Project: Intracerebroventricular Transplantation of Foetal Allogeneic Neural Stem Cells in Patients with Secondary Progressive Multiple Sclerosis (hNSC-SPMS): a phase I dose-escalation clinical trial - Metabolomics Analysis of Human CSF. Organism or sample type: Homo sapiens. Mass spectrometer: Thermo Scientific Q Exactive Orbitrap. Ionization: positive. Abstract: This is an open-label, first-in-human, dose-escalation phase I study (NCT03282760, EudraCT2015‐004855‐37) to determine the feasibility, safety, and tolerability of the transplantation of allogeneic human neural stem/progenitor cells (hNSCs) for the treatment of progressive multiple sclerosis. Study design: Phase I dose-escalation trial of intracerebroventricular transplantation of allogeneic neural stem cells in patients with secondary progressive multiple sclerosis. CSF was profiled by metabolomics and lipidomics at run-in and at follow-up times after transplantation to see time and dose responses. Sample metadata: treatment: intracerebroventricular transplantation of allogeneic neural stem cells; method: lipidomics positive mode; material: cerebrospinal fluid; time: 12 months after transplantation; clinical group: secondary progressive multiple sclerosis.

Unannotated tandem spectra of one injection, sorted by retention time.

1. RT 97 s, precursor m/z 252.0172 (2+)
strong (>30%): 167.056 168.055
medium (5-30%): 149.044 150.046 209.103 210.104 229.001 236.964 247.011 249.010

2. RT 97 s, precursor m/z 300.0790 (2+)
strong (>30%): 302.060
medium (5-30%): 282.053 284.030 286.029
weak (<5%): 91.058 108.834 167.268 173.227 263.517 269.998

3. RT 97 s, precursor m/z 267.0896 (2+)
strong (>30%): 225.043 227.022 228.040
medium (5-30%): 128.320 171.158 173.701 226.043 226.063 227.042 268.976

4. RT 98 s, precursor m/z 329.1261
strong (>30%): 104.993 227.022
medium (5-30%): 54.063 127.033 229.002 245.029

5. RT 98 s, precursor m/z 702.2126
strong (>30%): 55.637 74.117 89.081 92.156 126.781 132.086

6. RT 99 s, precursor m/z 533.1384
strong (>30%): 70.060 137.084 262.837 321.975 324.816 506.092

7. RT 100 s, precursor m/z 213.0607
strong (>30%): 171.014 171.032 171.048
medium (5-30%): 169.024

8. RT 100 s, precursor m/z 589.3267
strong (>30%): 59.061 178.897 287.034 322.351 408.009
medium (5-30%): 73.921 135.974 152.989 327.102 553.611

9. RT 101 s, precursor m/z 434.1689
strong (>30%): 91.058 173.873 207.999 411.316

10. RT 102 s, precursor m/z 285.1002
strong (>30%): 225.043 225.062 227.040
medium (5-30%): 226.043 227.021 229.000 229.020 261.030
weak (<5%): 113.997 247.013

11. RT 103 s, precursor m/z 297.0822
strong (>30%): 283.030
medium (5-30%): 73.048 91.058 225.043 265.019 266.999 281.051
weak (<5%): 227.022 283.006

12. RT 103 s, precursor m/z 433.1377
strong (>30%): 73.047 91.058 359.028
medium (5-30%): 79.903 83.977 86.123 122.151 344.979 363.023

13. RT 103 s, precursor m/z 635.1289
strong (>30%): 226.948 262.038 458.698 507.306 635.123

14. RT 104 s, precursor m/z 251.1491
strong (>30%): 167.055
medium (5-30%): 149.045 209.103
weak (<5%): 75.045 120.936 135.081 169.034

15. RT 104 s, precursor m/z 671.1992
strong (>30%): 59.061
medium (5-30%): 55.997 144.022 316.010

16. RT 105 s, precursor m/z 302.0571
strong (>30%): 302.059
medium (5-30%): 54.006 57.032 209.021 226.043 287.122

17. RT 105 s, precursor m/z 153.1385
strong (>30%): 153.139
weak (<5%): 124.100

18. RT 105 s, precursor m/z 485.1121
strong (>30%): 485.113
weak (<5%): 51.276 64.238 114.095 132.461 150.242 150.370 251.373 307.779

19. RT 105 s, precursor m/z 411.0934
strong (>30%): 411.093
medium (5-30%): 50.036 76.077 92.897 193.844

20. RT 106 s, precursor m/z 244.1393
strong (>30%): 119.019 137.030 142.035 161.066 179.076
medium (5-30%): 101.009 160.045
weak (<5%): 143.056 184.082 228.040

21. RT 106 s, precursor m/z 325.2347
strong (>30%): 59.392 59.766 61.871 76.433 145.915 285.010 302.062

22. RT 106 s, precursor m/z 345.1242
strong (>30%): 261.030
medium (5-30%): 55.057 67.024 74.926 104.993 166.857 211.089 287.006 303.059

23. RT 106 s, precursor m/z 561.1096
strong (>30%): 52.698 63.421 67.323 73.585 83.165 108.476 122.315 155.070 157.732 541.211

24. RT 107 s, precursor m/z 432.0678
strong (>30%): 86.862 91.058 105.021 167.055 189.226 235.239 345.977 362.025
medium (5-30%): 116.877

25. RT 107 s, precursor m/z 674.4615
strong (>30%): 118.038 152.112 163.024 176.105 263.757 267.122 282.874 603.845

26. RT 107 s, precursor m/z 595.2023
strong (>30%): 59.061
medium (5-30%): 52.630 89.424 89.657 92.162 116.082 119.706 179.960 390.560 406.506

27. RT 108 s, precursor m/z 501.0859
strong (>30%): 74.534 84.292 111.592 130.506 208.900 229.507 297.232 404.539

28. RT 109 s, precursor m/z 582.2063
strong (>30%): 60.933 62.983 186.852 334.018 381.410 387.022 483.853 542.120

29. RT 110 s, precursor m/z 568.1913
strong (>30%): 91.058 113.981 128.046 215.009 355.069 456.396

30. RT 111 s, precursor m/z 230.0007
strong (>30%): 98.986 107.990 210.839

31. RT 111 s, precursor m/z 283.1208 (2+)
strong (>30%): 223.064 225.043
medium (5-30%): 227.022 301.059
weak (<5%): 207.032 285.009 285.032

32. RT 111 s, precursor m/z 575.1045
strong (>30%): 70.917 125.165 449.104 568.176

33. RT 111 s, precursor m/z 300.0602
strong (>30%): 300.062
medium (5-30%): 282.052 284.027 286.029
weak (<5%): 58.990 65.922 91.058 113.968 269.998 285.030

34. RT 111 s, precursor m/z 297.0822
strong (>30%): 283.030
medium (5-30%): 73.048 91.058 225.043 266.998 281.051
weak (<5%): 113.133 229.002 265.018

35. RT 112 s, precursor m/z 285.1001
strong (>30%): 225.043 225.062 227.041
medium (5-30%): 226.043 227.021 229.001 229.020 268.978
weak (<5%): 71.086 247.011

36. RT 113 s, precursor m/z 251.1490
strong (>30%): 167.055
medium (5-30%): 149.045 209.102
weak (<5%): 135.080 169.035 228.022 230.001

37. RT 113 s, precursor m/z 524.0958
strong (>30%): 55.059 59.061 91.058 256.259 419.999 473.276

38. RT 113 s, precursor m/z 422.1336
strong (>30%): 91.058 288.769 317.067 371.065

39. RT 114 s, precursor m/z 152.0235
strong (>30%): 60.249 110.493 120.590

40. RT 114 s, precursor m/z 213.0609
strong (>30%): 171.014 171.032
medium (5-30%): 121.160 158.142 167.110 171.048

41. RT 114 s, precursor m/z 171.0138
strong (>30%): 58.043 64.033 72.045 72.926 89.001 89.071 126.092 171.015

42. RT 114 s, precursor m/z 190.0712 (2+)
strong (>30%): 167.055
medium (5-30%): 149.045 169.035
weak (<5%): 151.024

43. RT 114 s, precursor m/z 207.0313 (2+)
strong (>30%): 225.043
medium (5-30%): 167.055 227.021
weak (<5%): 61.784 70.614 92.161 143.037

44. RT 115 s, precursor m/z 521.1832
strong (>30%): 59.061
medium (5-30%): 91.058 167.055 299.061 300.063 301.059
weak (<5%): 121.886 129.139 149.046

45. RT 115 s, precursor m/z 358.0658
strong (>30%): 300.062
medium (5-30%): 91.058 284.030 288.007 299.061 358.069
weak (<5%): 92.057 93.055 191.106 282.052

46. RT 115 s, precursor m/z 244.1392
strong (>30%): 119.019 137.029 142.035 161.066 179.076
medium (5-30%): 101.009 160.045 226.062 228.040
weak (<5%): 179.053

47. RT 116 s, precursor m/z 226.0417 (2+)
strong (>30%): 226.043 228.041
medium (5-30%): 143.036 230.020
weak (<5%): 120.020 137.029 142.035 161.047 230.000 248.011

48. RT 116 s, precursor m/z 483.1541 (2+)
strong (>30%): 91.058 223.063 224.065 225.062 226.062 227.039 300.061 301.059 302.061 358.066

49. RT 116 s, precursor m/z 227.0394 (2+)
strong (>30%): 167.055
medium (5-30%): 149.045 169.034 227.041 229.001 229.038 247.011
weak (<5%): 139.027 144.032 209.103

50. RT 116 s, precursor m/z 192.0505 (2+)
strong (>30%): 167.055 168.056 169.035 169.053
medium (5-30%): 150.045 151.042 170.035 171.031
weak (<5%): 149.046 151.024

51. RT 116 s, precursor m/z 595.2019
strong (>30%): 59.061
weak (<5%): 75.078 118.023 209.125 301.809 422.654 428.203

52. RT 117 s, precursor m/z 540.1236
strong (>30%): 91.058 418.996
medium (5-30%): 73.048 167.055 223.064 288.008 299.060 356.069 357.067 358.068

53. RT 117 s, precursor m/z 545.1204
strong (>30%): 73.000 107.892 186.995 260.965 283.902 351.166 487.072

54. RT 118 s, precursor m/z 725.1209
strong (>30%): 96.075 115.864 419.512 681.541

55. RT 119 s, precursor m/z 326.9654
strong (>30%): 225.043
medium (5-30%): 51.986 146.948 149.025 250.057

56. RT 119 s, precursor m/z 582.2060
strong (>30%): 55.256 74.051 75.488 83.415 97.195 105.129 121.611 156.225 199.032 234.391

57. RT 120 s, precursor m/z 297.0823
strong (>30%): 283.030
medium (5-30%): 73.048 91.058 225.043 265.020 267.000 281.051
weak (<5%): 179.028 217.202 275.877

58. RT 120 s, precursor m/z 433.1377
strong (>30%): 91.058
medium (5-30%): 54.003 73.048 93.055 118.000 342.996 344.976 346.975 359.029

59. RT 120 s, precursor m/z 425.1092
strong (>30%): 425.108
medium (5-30%): 50.904 110.994 218.986

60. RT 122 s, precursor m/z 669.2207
strong (>30%): 59.061
